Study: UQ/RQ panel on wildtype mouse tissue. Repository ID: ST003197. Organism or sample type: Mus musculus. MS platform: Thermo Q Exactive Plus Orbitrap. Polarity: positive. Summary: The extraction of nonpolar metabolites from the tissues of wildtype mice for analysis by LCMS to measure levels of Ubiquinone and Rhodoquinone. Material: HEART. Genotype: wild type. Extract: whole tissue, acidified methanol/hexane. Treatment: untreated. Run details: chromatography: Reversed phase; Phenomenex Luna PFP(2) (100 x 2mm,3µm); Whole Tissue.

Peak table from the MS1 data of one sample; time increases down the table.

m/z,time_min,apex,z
657.689,9.72,1.7e4,-
607.783,9.72,1.6e4,-
614.722,9.72,1.5e4,-
805.586,9.72,1.5e4,-
709.692,9.72,1.5e4,-
847.466,9.72,1.4e4,-
831.594,9.72,1.2e4,-
696.665,9.72,1.2e4,-
837.635,9.72,2.5e4,1
676.684,9.72,2.3e4,1
624.746,9.72,2.1e4,-
842.680,9.72,2.0e4,-
689.727,9.72,1.9e4,-
691.723,9.72,1.9e4,-
612.721,9.72,1.9e4,-
636.767,9.72,1.8e4,-
937.546,9.72,1.7e4,-
763.611,9.72,1.6e4,-
630.786,9.72,1.5e4,-
681.702,9.72,1.4e4,-
731.417,9.72,1.4e4,-
605.776,9.72,1.4e4,-
833.608,9.72,1.4e4,-
619.678,9.72,1.3e4,-
658.694,9.72,2.4e4,1
732.420,9.72,2.4e4,-
690.734,9.72,2.3e4,-
760.448,9.72,1.7e4,1
649.668,9.72,1.6e4,-
716.672,9.72,1.5e4,-
700.769,9.72,1.4e4,-
687.728,9.72,1.4e4,-
994.368,9.72,1.2e4,-
686.716,9.72,1.2e4,-
735.577,9.72,1.2e4,-
850.462,9.73,1.9e4,-
680.691,9.73,1.8e4,-
797.589,9.73,1.8e4,-
950.559,9.73,1.6e4,-
635.758,9.73,1.5e4,-
660.705,9.73,1.5e4,-
603.785,9.73,1.4e4,-
725.694,9.73,1.3e4,-
642.746,9.73,1.3e4,-
801.480,9.73,1.3e4,-
688.719,9.73,1.2e4,-
715.669,9.73,1.2e4,-
671.758,9.73,1.1e4,-
657.989,9.73,1.8e4,-
758.437,9.73,1.4e4,-
693.711,9.73,1.3e4,-
666.665,9.73,1.3e4,-
663.339,9.73,1.2e4,-
871.719,9.73,2.1e4,1
604.779,9.73,1.5e4,-
692.717,9.73,1.3e4,-
655.780,9.73,1.1e4,-
606.780,9.74,1.6e4,-
602.784,9.74,1.3e4,-
618.784,9.74,1.2e4,-
733.418,9.74,1.2e4,-
617.787,9.74,1.1e4,-
732.431,9.74,2.3e4,-
846.445,9.75,2.3e4,-
920.503,9.75,1.2e4,-
928.776,9.75,2.5e4,-
847.457,9.75,2.1e4,-
846.465,9.75,2.0e4,-
962.555,9.75,1.3e4,-
829.455,9.75,1.3e4,-
894.452,9.75,2.1e4,-
850.460,9.75,1.7e4,1
782.432,9.75,1.2e4,-
852.486,9.75,1.2e4,-
832.596,9.76,2.2e4,-
759.438,9.76,1.9e4,-
954.793,9.76,1.1e4,-
938.536,9.76,1.1e4,-
928.580,9.76,2.9e4,1
738.506,9.76,2.5e4,-
820.443,9.76,2.1e4,-
730.571,9.76,1.9e4,-
892.475,9.76,1.8e4,-
964.560,9.76,1.5e4,-
901.498,9.76,1.4e4,-
754.568,9.76,1.7e4,1
781.588,9.76,1.1e4,-
728.559,9.76,2.9e4,1
949.562,9.76,2.7e4,-
785.589,9.76,2.4e4,-
893.468,9.76,2.3e4,-
821.593,9.76,1.6e4,-
895.475,9.76,1.3e4,-
929.780,9.76,1.2e4,-
735.578,9.77,2.8e4,-
848.473,9.77,2.7e4,-
925.513,9.77,2.7e4,-
844.457,9.77,1.5e4,-
833.601,9.77,1.1e4,-
804.586,9.77,2.9e4,1
816.695,9.77,2.6e4,-
785.581,9.77,2.5e4,-
813.679,9.77,1.7e4,-
797.591,9.77,1.5e4,-
911.545,9.77,1.2e4,-
875.493,9.77,1.1e4,-
815.551,9.77,2.6e4,1
753.561,9.77,2.2e4,-
892.652,9.77,2.2e4,-
750.535,9.77,1.9e4,1
927.509,9.77,1.5e4,-
797.581,9.77,1.2e4,-
876.492,9.77,1.1e4,-
725.514,9.78,2.6e4,-
771.588,9.78,1.5e4,-
871.468,9.78,1.2e4,-
653.547,9.78,2.2e4,-
701.510,9.78,2.1e4,-
845.465,9.78,1.5e4,-
732.562,9.78,1.3e4,-
702.534,9.78,2.0e4,-
926.519,9.78,1.8e4,-
868.465,9.78,1.1e4,-
910.538,9.78,1.9e4,-
831.574,9.78,1.6e4,-
814.670,9.78,1.2e4,-
819.593,9.79,2.3e4,-
724.521,9.79,1.1e4,-
763.603,9.79,1.3e4,-
911.562,9.80,1.6e4,-
839.562,9.80,2.0e4,-
846.632,9.80,1.4e4,1
906.622,9.80,2.0e4,-
816.553,9.80,1.9e4,-
723.506,9.80,1.7e4,-
631.562,9.80,1.5e4,-
771.584,9.80,1.5e4,-
884.458,9.80,1.2e4,-
874.489,9.80,1.2e4,-
948.552,9.80,1.1e4,-
719.541,9.81,1.1e4,-
841.576,9.81,1.6e4,-
630.545,9.81,1.9e4,-
926.507,9.81,1.7e4,-
866.454,9.81,1.5e4,-
891.643,9.81,2.8e4,-
703.531,9.81,2.7e4,-
726.518,9.81,1.3e4,-
859.429,9.82,1.3e4,-
655.565,9.82,1.2e4,-
803.457,9.82,1.2e4,-
601.521,9.82,2.5e4,-
883.450,9.82,1.2e4,-
616.190,9.82,1.2e4,1
771.571,9.82,1.1e4,-
857.417,9.82,2.9e4,1
863.569,9.83,1.6e4,-
881.446,9.83,1.3e4,-
924.501,9.83,1.2e4,-
919.497,9.83,1.2e4,-
850.478,9.83,1.2e4,-
757.448,9.83,1.3e4,-
882.444,9.84,2.0e4,-
702.542,9.84,1.3e4,-
746.572,9.84,2.0e4,-
602.522,9.84,1.1e4,-
844.470,9.84,1.8e4,-
607.560,9.84,1.3e4,-
845.679,9.85,1.2e4,-
890.463,9.85,1.5e4,-
917.483,9.85,1.3e4,-
926.513,9.86,1.4e4,-
630.545,9.86,1.6e4,-
816.566,9.86,1.4e4,1
729.558,9.86,1.2e4,-
701.513,9.87,1.4e4,-
864.433,9.87,1.2e4,-
880.435,9.87,2.1e4,-
774.546,9.88,1.4e4,-
944.498,9.88,1.8e4,-
813.694,9.88,1.5e4,-
774.534,9.88,1.5e4,-
850.476,9.88,1.1e4,-
845.692,9.89,1.6e4,-
630.546,9.90,1.6e4,-
649.521,9.90,1.4e4,-
816.563,9.91,1.7e4,-
944.513,9.93,1.3e4,-
753.556,9.94,1.2e4,-
831.571,9.94,1.1e4,-
818.443,9.94,1.6e4,-
864.433,9.94,1.6e4,1
630.550,9.95,1.6e4,-
741.525,9.95,1.4e4,-
788.639,9.96,1.7e4,-
816.550,9.96,1.3e4,-
702.533,9.96,1.5e4,-
746.573,9.96,1.7e4,-
885.544,9.97,1.1e4,-
864.447,9.97,1.5e4,-
